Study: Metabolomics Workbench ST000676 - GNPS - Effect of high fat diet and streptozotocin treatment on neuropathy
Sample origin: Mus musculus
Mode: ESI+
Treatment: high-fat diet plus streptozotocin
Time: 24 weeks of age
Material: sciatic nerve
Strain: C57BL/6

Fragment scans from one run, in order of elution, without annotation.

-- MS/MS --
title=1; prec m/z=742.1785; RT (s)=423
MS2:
(264.269 15);
(278.289 5);
(544.542 7);
(550.556 5);
(562.557 38);
(601.511 14);
(603.554 6);
(627.532 8);
(724.611 100);
(725.499 5)

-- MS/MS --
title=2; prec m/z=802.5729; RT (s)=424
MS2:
(184.072 1);
(387.286 2);
(388.257 5);
(389.307 1);
(390.278 8);
(413.306 17);
(415.320 12);
(416.294 1);
(536.312 1);
(603.530 2);
(622.615 2);
(640.630 2);
(661.557 10);
(744.597 1);
(767.619 1);
(784.565 2);
(785.642 1);
(802.578 100)

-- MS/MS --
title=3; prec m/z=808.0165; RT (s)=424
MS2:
(184.073 4);
(262.252 15);
(263.256 9);
(609.576 10);
(626.591 5);
(627.589 42);
(645.597 5);
(789.640 100)

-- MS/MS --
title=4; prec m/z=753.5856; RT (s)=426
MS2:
(339.287 26);
(340.291 23);
(363.288 47);
(364.290 64);
(365.264 15);
(389.303 52);
(390.305 80);
(391.279 23);
(414.276 14);
(415.280 13);
(513.319 5);
(611.538 8);
(612.542 100);
(735.557 5)

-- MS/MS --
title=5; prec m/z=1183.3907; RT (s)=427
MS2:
(289.152 6);
(588.313 3);
(614.330 3);
(887.569 4);
(937.108 7);
(993.650 7);
(1050.188 7);
(1087.341 8);
(1120.353 49);
(1120.693 12);
(1123.724 6);
(1139.367 4);
(1139.698 2);
(1173.262 9);
(1177.384 3);
(1177.708 12);
(1178.041 2);
(1183.386 100)

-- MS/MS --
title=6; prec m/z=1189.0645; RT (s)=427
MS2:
(289.150 6);
(937.101 6);
(993.638 6);
(1050.191 8);
(1087.333 7);
(1120.359 36);
(1120.689 13);
(1123.725 8);
(1139.368 5);
(1173.259 11);
(1177.703 11);
(1183.385 100);
(1183.724 40);
(1184.052 4);
(1189.058 15)

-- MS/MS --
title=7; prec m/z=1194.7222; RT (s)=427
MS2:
(289.148 5);
(937.113 4);
(993.646 9);
(1050.191 5);
(1087.335 11);
(1120.361 42);
(1120.704 9);
(1123.722 5);
(1139.358 4);
(1173.252 8);
(1177.705 10);
(1183.386 100);
(1183.719 26);
(1189.059 14);
(1194.732 6)

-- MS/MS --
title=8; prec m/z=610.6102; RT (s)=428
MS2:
(59.063 26);
(252.269 5);
(264.268 32);
(311.257 17);
(312.261 31);
(313.263 19);
(337.271 16);
(338.275 27);
(339.279 25);
(534.521 7);
(562.558 6);
(574.553 22);
(575.493 100);
(592.563 82);
(593.508 28)

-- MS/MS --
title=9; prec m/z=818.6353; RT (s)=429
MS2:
(184.073 17);
(633.581 100);
(760.587 36)

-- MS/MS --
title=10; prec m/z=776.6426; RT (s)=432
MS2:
(184.073 29);
(185.076 10);
(294.315 5);
(307.299 6);
(385.273 100);
(392.292 72);
(508.282 12);
(579.523 6);
(635.540 46);
(758.548 8);
(774.092 5)

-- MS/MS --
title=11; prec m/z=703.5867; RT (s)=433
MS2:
(266.285 7);
(267.288 5);
(279.269 7);
(280.272 7);
(313.275 46);
(314.279 42);
(339.290 100);
(340.294 100);
(364.263 69);
(365.266 63);
(390.278 25);
(391.282 28);
(462.299 9);
(463.303 13);
(561.526 10);
(562.530 84);
(685.540 15);
(701.301 5)

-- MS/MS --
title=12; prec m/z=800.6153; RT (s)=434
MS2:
(184.073 10);
(264.270 2);
(265.273 2);
(339.290 21);
(365.308 1);
(601.573 2);
(602.580 6);
(603.536 23);
(618.586 1);
(619.588 3);
(620.588 8);
(621.551 8);
(638.604 2);
(740.492 9);
(757.514 4);
(782.641 29);
(800.622 100)

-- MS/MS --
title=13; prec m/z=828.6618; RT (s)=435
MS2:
(184.073 15);
(648.627 5);
(768.519 6);
(770.607 100);
(828.670 62)

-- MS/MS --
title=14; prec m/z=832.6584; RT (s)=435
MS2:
(184.072 11);
(647.598 9);
(652.602 6);
(774.603 100);
(814.657 11);
(832.651 64)

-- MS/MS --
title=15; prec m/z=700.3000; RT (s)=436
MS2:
(311.254 41);
(311.266 46);
(313.273 100);
(364.256 50);
(388.267 84);
(390.282 38);
(559.505 9);
(559.525 37)

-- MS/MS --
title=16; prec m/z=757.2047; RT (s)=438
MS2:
(264.268 47);
(265.271 6);
(558.560 14);
(559.572 7);
(576.570 49);
(577.575 22);
(594.584 8);
(595.589 4);
(738.623 100);
(739.624 76)

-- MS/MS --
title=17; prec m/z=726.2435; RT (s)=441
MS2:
(265.247 6);
(335.258 9);
(337.280 26);
(339.292 100);
(388.259 48);
(390.270 7);
(390.293 11);
(462.298 19);
(585.513 18);
(585.529 9);
(587.538 7);
(708.548 6)

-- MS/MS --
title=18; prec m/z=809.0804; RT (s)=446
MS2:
(262.252 5);
(264.268 27);
(610.589 16);
(628.602 47);
(629.605 8);
(646.614 7);
(790.656 100);
(791.660 26)

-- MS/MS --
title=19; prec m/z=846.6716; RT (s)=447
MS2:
(184.072 11);
(661.611 49);
(788.616 100)

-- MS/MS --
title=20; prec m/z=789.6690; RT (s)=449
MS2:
(125.000 9);
(184.073 100);
(184.962 6);
(185.075 39);
(524.370 5);
(525.374 6);
(787.104 25)

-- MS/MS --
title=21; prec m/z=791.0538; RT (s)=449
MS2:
(125.000 5);
(184.073 100);
(185.076 32);
(186.078 13);
(264.268 16);
(610.594 9);
(628.601 4);
(788.104 4)

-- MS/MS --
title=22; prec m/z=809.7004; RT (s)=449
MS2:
(264.268 14);
(265.272 10);
(611.597 20);
(628.604 12);
(629.607 53);
(647.618 10);
(791.659 100)

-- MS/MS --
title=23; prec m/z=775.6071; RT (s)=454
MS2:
(184.073 100);
(185.075 22);
(186.078 6);
(578.585 19);
(595.590 5);
(596.594 55);
(606.556 6);
(613.599 6);
(632.568 6);
(633.571 7);
(634.575 25);
(758.650 65)

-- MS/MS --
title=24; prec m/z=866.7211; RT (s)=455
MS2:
(59.062 1);
(184.073 4);
(185.077 1);
(262.050 1);
(262.254 1);
(264.272 1);
(610.586 1);
(628.606 5);
(646.616 1);
(681.582 6);
(779.566 1);
(790.658 12);
(808.595 1);
(808.659 3);
(863.901 1);
(866.713 100)

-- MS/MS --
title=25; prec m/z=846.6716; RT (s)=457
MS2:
(184.073 6);
(661.612 100);
(788.617 63)

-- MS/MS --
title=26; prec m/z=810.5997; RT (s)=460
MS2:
(627.532 9);
(630.619 41);
(648.630 72);
(751.525 13);
(792.664 8);
(810.611 100)

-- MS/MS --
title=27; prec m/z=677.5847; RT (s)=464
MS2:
(59.063 57);
(262.223 5);
(264.237 5);
(377.261 5);
(378.269 13);
(379.282 79);
(380.285 100);
(381.301 16);
(382.310 6);
(526.469 5);
(572.452 5);
(572.496 6);
(600.501 59);
(642.527 5);
(660.535 53);
(675.396 8)

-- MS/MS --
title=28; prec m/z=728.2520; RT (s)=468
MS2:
(337.269 4);
(338.213 4);
(339.289 100);
(390.280 45);
(587.538 29)

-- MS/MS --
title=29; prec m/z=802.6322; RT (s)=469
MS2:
(184.073 14);
(264.268 2);
(265.273 2);
(602.586 1);
(603.590 3);
(604.591 7);
(621.604 3);
(622.606 17);
(640.622 14);
(784.656 33);
(802.642 100)

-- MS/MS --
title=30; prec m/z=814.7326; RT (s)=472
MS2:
(124.999 8);
(184.072 100);
(184.961 5);
(185.075 38);
(652.622 5);
(796.677 35);
(812.090 15)

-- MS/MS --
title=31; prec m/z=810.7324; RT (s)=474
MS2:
(264.268 15);
(282.279 5);
(600.608 6);
(612.607 25);
(614.623 7);
(630.617 56);
(648.629 14);
(792.670 100)

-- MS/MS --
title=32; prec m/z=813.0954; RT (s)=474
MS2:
(184.073 39);
(264.269 15);
(265.272 15);
(266.275 5);
(614.614 13);
(630.616 6);
(631.621 12);
(632.625 41);
(650.635 6);
(794.677 100);
(795.678 8)

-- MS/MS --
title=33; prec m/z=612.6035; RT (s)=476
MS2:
(264.268 20);
(313.274 55);
(339.290 57);
(577.519 100);
(595.529 10)

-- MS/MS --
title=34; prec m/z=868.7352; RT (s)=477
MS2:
(59.063 3);
(264.268 3);
(612.603 4);
(630.617 12);
(648.627 2);
(792.671 28);
(810.682 8);
(865.962 1);
(868.732 100)

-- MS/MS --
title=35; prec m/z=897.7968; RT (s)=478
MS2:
(88.113 6);
(184.074 10);
(207.998 4);
(264.267 9);
(612.598 6);
(619.510 5);
(630.621 34);
(648.631 5);
(690.658 5);
(712.634 43);
(792.668 100);
(810.684 62);
(814.697 6);
(837.683 4);
(839.696 68)

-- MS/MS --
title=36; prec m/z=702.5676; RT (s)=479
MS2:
(135.117 5);
(261.226 10);
(279.269 9);
(311.257 8);
(313.273 31);
(339.290 100);
(364.260 53);
(390.279 13);
(405.298 58);
(407.315 87);
(419.260 10);
(462.288 7);
(561.532 73);
(597.484 98);
(667.526 6);
(685.540 44)

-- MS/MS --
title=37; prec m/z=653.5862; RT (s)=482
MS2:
(264.268 14);
(265.270 11);
(353.268 9);
(354.273 8);
(355.283 20);
(356.290 29);
(379.283 20);
(380.284 32);
(381.300 30);
(382.303 36);
(407.321 6);
(408.319 13);
(548.476 34);
(576.515 32);
(605.606 8);
(617.612 29);
(635.616 100);
(636.536 6)

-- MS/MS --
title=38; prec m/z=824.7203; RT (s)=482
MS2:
(184.072 24);
(264.267 11);
(278.284 8);
(626.629 10);
(644.634 46);
(662.649 14);
(683.600 32);
(806.689 100)

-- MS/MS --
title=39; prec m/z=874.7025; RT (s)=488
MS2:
(184.073 9);
(689.645 92);
(816.650 100)

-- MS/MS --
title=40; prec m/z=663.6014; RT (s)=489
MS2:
(203.178 8);
(269.226 11);
(270.230 10);
(287.237 21);
(288.242 16);
(341.304 83);
(342.309 100);
(361.275 15);
(362.278 18);
(495.264 11);
(551.328 9);
(607.392 13);
(628.537 90);
(645.632 14);
(646.547 89)

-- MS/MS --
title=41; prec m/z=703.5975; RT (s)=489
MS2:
(59.062 36);
(184.072 100);
(313.264 8);
(313.293 6);
(314.275 9);
(339.292 71);
(340.292 42);
(364.267 8);
(365.258 30);
(390.292 19);
(393.279 8);
(393.295 6);
(562.501 8);
(562.528 24);
(588.531 8);
(605.551 5);
(686.534 11);
(701.374 8)

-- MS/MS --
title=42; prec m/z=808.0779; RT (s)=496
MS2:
(184.075 45);
(262.252 94);
(263.258 76);
(264.271 44);
(389.302 100);
(392.303 36);
(417.337 57);
(420.324 89);
(512.312 53);
(520.456 53);
(576.508 62);
(627.620 91);
(629.643 62);
(645.636 52);
(667.615 50);
(667.638 37);
(772.656 54);
(790.676 58)

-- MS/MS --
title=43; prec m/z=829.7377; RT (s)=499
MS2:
(184.073 21);
(264.268 9);
(265.270 5);
(619.618 5);
(630.619 4);
(631.621 27);
(632.634 9);
(648.625 6);
(649.631 34);
(794.688 20);
(811.686 100);
(812.698 17)

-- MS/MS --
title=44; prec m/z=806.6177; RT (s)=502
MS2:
(184.071 100);
(185.076 20);
(186.077 17);
(417.347 4);
(519.440 5);
(521.457 4);
(533.407 9);
(561.462 4);
(573.489 4);
(575.487 5);
(575.511 7);
(614.618 13);
(632.636 6);
(748.611 5);
(763.551 12);
(789.605 4);
(789.662 5);
(794.685 15)

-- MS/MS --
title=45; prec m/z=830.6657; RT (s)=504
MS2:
(184.073 15);
(632.634 3);
(650.644 30);
(668.654 63);
(795.684 3);
(813.698 4);
(830.669 100)

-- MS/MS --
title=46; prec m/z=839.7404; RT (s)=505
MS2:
(264.266 8);
(265.270 6);
(641.636 11);
(655.617 5);
(656.620 16);
(658.651 6);
(659.651 38);
(677.666 6);
(779.610 6);
(780.612 35);
(821.704 100)

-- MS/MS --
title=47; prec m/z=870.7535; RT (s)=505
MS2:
(59.063 3);
(184.072 3);
(264.268 3);
(614.620 2);
(632.634 11);
(650.644 2);
(794.686 27);
(812.694 9);
(867.964 1);
(870.745 100)

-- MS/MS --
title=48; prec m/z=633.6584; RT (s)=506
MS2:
(252.269 9);
(253.271 5);
(264.268 100);
(265.271 82);
(282.277 15);
(283.282 13);
(603.632 10);
(615.626 43)

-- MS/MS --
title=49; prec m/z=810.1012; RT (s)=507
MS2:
(184.074 22);
(264.268 38);
(392.289 23);
(392.308 12);
(419.348 77);
(421.381 16);
(423.396 11);
(491.417 12);
(630.618 40);
(632.641 12);
(648.627 19);
(669.605 15);
(669.631 20);
(750.564 11);
(774.643 18);
(782.566 20);
(791.658 21);
(792.676 100)

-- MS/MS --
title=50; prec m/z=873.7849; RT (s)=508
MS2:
(184.072 14);
(688.631 8);
(694.668 8);
(815.699 100);
(856.722 8)

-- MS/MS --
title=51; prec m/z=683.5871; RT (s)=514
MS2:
(264.242 3);
(383.310 5);
(384.305 2);
(384.319 6);
(385.316 9);
(385.332 2);
(386.324 6);
(407.323 5);
(408.318 11);
(409.322 19);
(410.325 9);
(575.503 2);
(576.510 4);
(577.512 7);
(577.542 3);
(578.519 25);
(665.660 6);
(683.594 100)

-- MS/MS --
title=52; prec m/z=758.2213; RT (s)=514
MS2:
(147.070 1);
(184.069 3);
(207.038 1);
(221.084 1);
(281.053 9);
(281.086 1);
(339.285 2);
(341.019 4);
(355.068 4);
(367.324 2);
(415.039 3);
(415.057 2);
(420.316 3);
(429.087 8);
(503.105 11);
(617.587 1);
(741.190 2);
(758.219 100)

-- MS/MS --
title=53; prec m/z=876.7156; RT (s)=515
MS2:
(184.073 10);
(689.644 11);
(690.651 14);
(691.650 92);
(735.627 8);
(817.715 4);
(818.664 100)

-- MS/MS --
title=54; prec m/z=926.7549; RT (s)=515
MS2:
(184.072 8);
(504.328 9);
(866.583 9);
(866.662 27);
(868.684 100)

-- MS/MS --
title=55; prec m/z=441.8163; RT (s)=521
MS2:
(293.179 17);
(321.210 100);
(367.372 9);
(379.272 8);
(379.288 20);
(379.307 9);
(424.445 6);
(441.816 82)

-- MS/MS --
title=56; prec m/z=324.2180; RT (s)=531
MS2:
(86.093 4);
(149.021 61);
(205.078 30);
(205.104 6);
(263.995 4);
(279.158 66);
(324.215 100)

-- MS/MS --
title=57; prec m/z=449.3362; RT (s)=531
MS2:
(59.062 52);
(368.344 2);
(386.343 10);
(386.378 5);
(449.340 100)

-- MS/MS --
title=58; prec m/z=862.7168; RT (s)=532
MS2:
(545.454 3);
(547.470 8);
(549.488 2);
(571.470 2);
(573.488 23);
(575.503 3);
(591.489 2);
(599.499 1);
(601.519 3);
(809.704 2);
(827.712 29);
(845.720 7);
(862.720 100)

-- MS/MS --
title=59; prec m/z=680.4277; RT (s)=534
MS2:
(495.260 12);
(551.339 13);
(607.391 19);
(663.453 100)

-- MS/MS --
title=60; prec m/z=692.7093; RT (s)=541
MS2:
(59.062 7);
(413.269 5);
(414.273 5);
(577.519 44);
(675.501 4);
(692.703 100)
